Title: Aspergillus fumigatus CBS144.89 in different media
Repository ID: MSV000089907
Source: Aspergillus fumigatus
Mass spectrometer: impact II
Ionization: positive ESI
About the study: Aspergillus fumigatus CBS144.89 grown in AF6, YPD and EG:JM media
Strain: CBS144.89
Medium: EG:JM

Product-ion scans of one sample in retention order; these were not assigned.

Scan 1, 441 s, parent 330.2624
large [30-100%]: m/z 117.066 / 119.080 / 121.096 / 123.077 / 131.079 / 135.075 / 137.092 / 141.085 / 145.097 / 147.112 / 149.090 / 155.101 / 159.112 / 161.127 / 163.106 / 163.143 / 166.895 / 167.102 / 169.118 / 170.112 / 179.139 / 180.864 / 213.071 / 227.198 / 231.057 / 249.219 / 267.840
medium [10-30%]: m/z 211.165

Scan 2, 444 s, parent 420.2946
large [30-100%]: m/z 244.260 / 245.263
medium [10-30%]: m/z 188.087 / 241.212 / 246.266
small [0-10%]: m/z 126.094 / 154.118 / 155.983 / 164.982 / 165.131 / 170.005 / 171.143 / 206.099 / 231.007 / 234.180 / 234.840 / 240.022 / 242.043 / 242.217 / 256.260 / 262.027 / 264.202 / 269.135 / 291.099 / 295.192 / 313.202 / 331.212 / 384.275

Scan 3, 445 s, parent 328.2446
large [30-100%]: m/z 155.102 / 172.128 / 275.198 / 277.214 / 279.229 / 291.193 / 293.208
medium [10-30%]: m/z 151.105 / 154.118 / 167.101 / 169.117 / 170.113 / 179.139 / 184.129 / 186.144 / 247.201 / 257.187 / 261.219 / 263.234 / 280.260 / 285.276 / 292.225 / 294.241 / 295.224 / 308.221 / 310.235 / 312.254 / 325.291

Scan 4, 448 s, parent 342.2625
large [30-100%]: m/z 240.229
medium [10-30%]: m/z 155.102 / 241.233 / 308.294
small [0-10%]: m/z 121.098 / 133.094 / 135.111 / 145.095 / 149.126 / 152.101 / 154.118 / 163.106 / 170.113 / 171.096 / 171.110 / 172.083 / 173.129 / 176.926 / 177.160 / 183.171 / 194.935 / 198.060 / 204.932 / 226.873 / 233.186 / 258.086 / 279.228 / 309.294

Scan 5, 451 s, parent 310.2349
large [30-100%]: m/z 277.214 / 279.229 / 295.225
medium [10-30%]: m/z 179.102 / 179.139 / 259.203 / 261.219 / 275.198 / 278.218 / 292.226 / 293.209 / 294.240 / 296.228
small [0-10%]: m/z 151.106 / 165.122 / 167.138 / 184.130 / 243.207 / 247.202 / 249.219 / 263.197 / 272.876 / 276.201 / 278.246 / 291.194 / 296.257 / 308.218 / 310.236

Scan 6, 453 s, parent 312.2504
large [30-100%]: m/z 119.080 / 121.095 / 131.079 / 133.095 / 135.075 / 135.112 / 137.089 / 145.096 / 149.128 / 151.106 / 161.091 / 177.122 / 186.875 / 217.191 / 227.195 / 247.202 / 254.245 / 256.259 / 275.196
medium [10-30%]: m/z 151.988 / 163.108 / 171.111 / 179.139 / 189.160 / 191.140 / 194.082 / 237.878 / 293.206

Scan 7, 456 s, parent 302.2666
large [30-100%]: m/z 241.213
medium [10-30%]: m/z 116.065 / 132.935 / 166.941 / 172.857 / 175.011 / 194.938 / 199.855 / 242.216 / 256.259 / 262.214
small [0-10%]: m/z 125.092 / 130.921 / 168.018 / 174.871 / 175.052 / 189.862 / 190.867 / 200.863 / 201.157 / 203.922 / 207.026 / 207.874 / 210.075 / 216.833 / 216.860 / 224.234 / 229.069

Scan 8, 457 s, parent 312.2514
large [30-100%]: m/z 165.122 / 277.214
medium [10-30%]: m/z 133.096 / 149.091 / 151.107 / 155.101 / 161.128 / 166.125 / 179.138
small [0-10%]: m/z 119.080 / 121.097 / 123.111 / 131.080 / 137.091 / 143.080 / 147.111 / 149.128 / 152.108 / 157.096 / 169.117 / 171.111 / 181.117 / 193.154 / 199.142 / 229.191 / 249.220 / 278.217 / 295.225

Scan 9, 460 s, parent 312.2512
large [30-100%]: m/z 133.095 / 149.090 / 165.122 / 277.214
medium [10-30%]: m/z 131.080 / 145.096 / 147.110 / 149.128 / 151.108 / 153.122 / 155.102 / 159.112 / 161.090 / 163.107 / 175.106 / 177.121 / 179.138 / 181.118 / 195.134 / 205.154 / 247.204 / 293.210 / 295.224
small [0-10%]: m/z 121.096 / 167.138 / 207.132 / 217.190 / 231.207

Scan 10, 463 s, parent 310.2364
large [30-100%]: m/z 133.095 / 137.090 / 141.086 / 151.106 / 165.122 / 175.107 / 268.260 / 275.198 / 293.209
medium [10-30%]: m/z 119.080 / 121.096 / 131.080 / 135.111 / 139.106 / 145.097 / 147.112 / 149.089 / 155.102 / 161.128 / 163.105 / 165.086 / 168.864 / 175.143 / 177.123 / 179.139 / 193.116 / 247.204 / 277.214

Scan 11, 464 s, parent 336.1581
large [30-100%]: m/z 292.223 / 334.234 / 336.158
medium [10-30%]: m/z 277.212 / 279.230 / 332.217 / 333.221
small [0-10%]: m/z 151.092 / 170.113 / 201.951 / 220.128 / 243.874 / 252.230 / 255.836 / 259.167 / 261.220 / 263.235 / 275.198 / 276.232 / 277.176 / 280.260 / 293.226 / 294.237 / 295.191 / 296.257 / 305.170 / 322.103 / 332.279

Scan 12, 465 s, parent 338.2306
large [30-100%]: m/z 121.096 / 133.096 / 135.075 / 149.090 / 154.118 / 155.102 / 161.090 / 170.112 / 183.170 / 240.228 / 243.206 / 261.220 / 280.093 / 295.195
medium [10-30%]: m/z 121.059 / 135.111 / 147.111 / 153.085 / 168.865 / 177.124 / 179.083 / 185.092 / 219.205 / 251.233 / 259.166 / 277.212 / 335.238 / 335.304

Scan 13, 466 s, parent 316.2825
large [30-100%]: m/z 121.097 / 147.111 / 161.128 / 165.123 / 179.137 / 217.190 / 219.170 / 235.203 / 255.229 / 256.259 / 316.283
medium [10-30%]: m/z 133.094 / 135.075 / 135.111 / 137.090 / 148.929 / 149.091 / 149.125 / 168.917 / 180.142 / 191.175 / 203.137 / 220.174 / 232.209 / 261.218 / 263.236 / 270.278 / 278.218

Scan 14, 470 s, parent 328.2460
large [30-100%]: m/z 119.080 / 121.096 / 123.076 / 125.090 / 135.112 / 137.090 / 139.070 / 141.086 / 147.112 / 149.091 / 151.070 / 151.106 / 153.086 / 155.102 / 159.112 / 165.122 / 179.139 / 181.154 / 185.052 / 207.872 / 209.150 / 213.071 / 231.208 / 247.203 / 277.214 / 277.836 / 293.209 / 307.309

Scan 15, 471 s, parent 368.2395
large [30-100%]: m/z 151.090 / 169.116 / 169.998 / 191.102 / 194.110 / 206.112 / 210.105 / 252.117 / 268.259 / 308.292
medium [10-30%]: m/z 121.059 / 131.079 / 179.140 / 181.117 / 199.164 / 205.083 / 207.110 / 214.038 / 244.153 / 244.790 / 247.201 / 253.997 / 254.797 / 269.265 / 275.200 / 334.230 / 335.229 / 366.225

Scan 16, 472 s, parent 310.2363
large [30-100%]: m/z 121.097 / 123.111 / 133.095 / 135.075 / 137.091 / 147.112 / 149.090 / 151.107 / 155.102 / 165.122 / 169.116 / 179.138 / 181.117 / 195.134 / 209.114 / 247.202 / 275.198 / 293.211
medium [10-30%]: m/z 141.122 / 156.104 / 159.016 / 161.127 / 163.107 / 167.138 / 177.122 / 259.202 / 277.215 / 294.210

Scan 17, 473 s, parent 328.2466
large [30-100%]: m/z 117.064 / 121.096 / 133.095 / 135.112 / 137.091 / 139.105 / 141.087 / 149.091 / 151.107 / 153.122 / 161.127 / 165.123 / 167.137 / 175.143 / 195.133 / 247.200 / 275.197 / 277.214
medium [10-30%]: m/z 119.082 / 123.111 / 131.080 / 145.096 / 155.102 / 167.102 / 212.159 / 244.796 / 251.199 / 293.208

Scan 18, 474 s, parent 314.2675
large [30-100%]: m/z 155.101 / 209.113 / 219.171 / 255.229
medium [10-30%]: m/z 109.096 / 119.080 / 121.098 / 133.096 / 135.111 / 137.091 / 149.091 / 149.127 / 159.112 / 161.127 / 163.107 / 165.123 / 167.138 / 169.118 / 172.129 / 179.139 / 181.117 / 185.127 / 191.104 / 193.154 / 195.135 / 210.118 / 256.233 / 277.215

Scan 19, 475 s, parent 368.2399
large [30-100%]: m/z 308.292
medium [10-30%]: m/z 194.110 / 206.111 / 268.262 / 293.211 / 324.326
small [0-10%]: m/z 117.064 / 127.987 / 151.093 / 154.117 / 155.103 / 165.944 / 174.123 / 180.095 / 191.101 / 192.957 / 208.128 / 210.107 / 220.129 / 232.012 / 239.069 / 252.117 / 254.999 / 269.263 / 275.200 / 306.762 / 309.299 / 320.254

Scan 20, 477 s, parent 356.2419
large [30-100%]: m/z 121.095 / 133.096 / 135.111 / 139.107 / 145.096 / 149.091 / 172.082 / 172.128 / 198.062 / 216.074 / 247.203 / 255.229 / 258.084 / 275.198 / 293.211 / 342.299
medium [10-30%]: m/z 131.080 / 149.126 / 151.106 / 161.091 / 169.118 / 181.117 / 191.138 / 195.132 / 206.963 / 219.209 / 232.105 / 265.217

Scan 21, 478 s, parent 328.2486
large [30-100%]: m/z 153.122 / 165.123 / 181.118
medium [10-30%]: m/z 121.096 / 123.075 / 133.096 / 135.075 / 135.111 / 145.097 / 147.112 / 149.091 / 151.105 / 155.102 / 157.096 / 161.091 / 161.127 / 163.107 / 166.126 / 175.108 / 179.138 / 193.154 / 195.133 / 277.215
small [0-10%]: m/z 119.081 / 139.070 / 159.113 / 174.988 / 223.128

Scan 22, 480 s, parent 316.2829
large [30-100%]: m/z 255.229
medium [10-30%]: m/z 119.081 / 121.097 / 133.095 / 147.112 / 149.127 / 161.128 / 219.170 / 254.281 / 256.232
small [0-10%]: m/z 123.111 / 131.081 / 134.099 / 135.111 / 137.091 / 137.127 / 151.106 / 155.101 / 155.138 / 163.144 / 165.122 / 172.128 / 175.144 / 179.138 / 219.205 / 221.223 / 245.223 / 256.262

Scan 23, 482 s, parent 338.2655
large [30-100%]: m/z 168.862 / 185.127 / 200.862 / 240.230 / 261.217 / 297.112 / 323.235 / 336.249 / 338.266
medium [10-30%]: m/z 121.060 / 137.127 / 147.110 / 149.125 / 163.107 / 177.086 / 179.137 / 209.129 / 210.218 / 219.175 / 237.866 / 242.796 / 247.863 / 253.800 / 278.243 / 295.194 / 296.195 / 296.290 / 305.785

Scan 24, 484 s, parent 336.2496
large [30-100%]: m/z 166.896 / 209.153 / 295.194 / 295.272 / 336.249
medium [10-30%]: m/z 125.017 / 135.110 / 157.061 / 165.158 / 170.113 / 171.144 / 172.128 / 184.856 / 190.927 / 206.110 / 214.867 / 216.062 / 221.852 / 248.886 / 250.113 / 260.113 / 274.089 / 277.176 / 277.211 / 280.262 / 289.185 / 294.277 / 315.178

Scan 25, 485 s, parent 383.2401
large [30-100%]: m/z 125.974 / 151.072 / 154.119 / 156.134 / 159.962 / 169.972 / 170.111 / 179.139 / 188.088 / 190.016 / 190.081 / 190.153 / 194.111 / 203.174 / 238.047 / 251.068 / 252.071 / 272.294 / 274.176 / 283.053 / 287.161 / 305.862 / 308.199 / 308.292 / 325.137 / 335.130 / 336.254 / 370.298

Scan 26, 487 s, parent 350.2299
large [30-100%]: m/z 127.088 / 140.981 / 151.089 / 155.101 / 157.135 / 168.006 / 169.135 / 172.127 / 180.095 / 194.112 / 199.142 / 206.112 / 234.104 / 248.122 / 276.155 / 299.786 / 316.224 / 348.328
medium [10-30%]: m/z 132.074 / 189.021 / 220.128 / 222.106 / 225.042 / 244.918 / 252.869 / 272.295 / 276.895 / 305.291

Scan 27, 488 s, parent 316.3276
large [30-100%]: m/z 254.282 / 298.308
medium [10-30%]: m/z 119.080 / 121.096 / 123.112 / 133.096 / 135.112 / 141.122 / 147.112 / 155.102 / 155.138 / 161.127 / 219.170 / 245.223 / 255.230 / 255.286 / 272.292 / 299.313
small [0-10%]: m/z 109.096 / 149.127 / 151.107 / 151.143 / 163.143 / 169.117 / 175.144 / 189.159 / 219.207 / 263.233

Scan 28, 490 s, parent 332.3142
large [30-100%]: m/z 284.293
medium [10-30%]: m/z 285.296 / 332.314
small [0-10%]: m/z 118.080 / 121.097 / 122.099 / 123.075 / 149.090 / 155.102 / 161.128 / 165.122 / 172.858 / 179.139 / 180.142 / 220.126 / 252.265 / 254.865 / 269.245 / 270.277 / 286.298 / 314.304

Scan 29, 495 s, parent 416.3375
large [30-100%]: m/z 320.257 / 321.260 / 398.327 / 412.321 / 413.324
medium [10-30%]: m/z 282.276 / 300.193 / 301.196 / 414.327
small [0-10%]: m/z 119.081 / 170.020 / 212.033 / 225.040 / 226.050 / 227.057 / 228.063 / 229.139 / 233.187 / 239.057 / 240.064 / 244.060 / 254.282 / 262.027 / 272.056 / 302.202 / 322.264 / 380.315 / 399.328

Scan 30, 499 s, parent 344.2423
large [30-100%]: m/z 125.090 / 155.101 / 204.931 / 240.229 / 255.230 / 269.189 / 282.275
medium [10-30%]: m/z 121.096 / 135.075 / 137.091 / 141.085 / 145.098 / 149.091 / 152.102 / 158.113 / 163.104 / 170.111 / 172.856 / 177.158 / 208.879 / 219.208 / 241.156 / 241.235 / 242.799 / 244.259 / 261.220 / 307.243 / 342.373
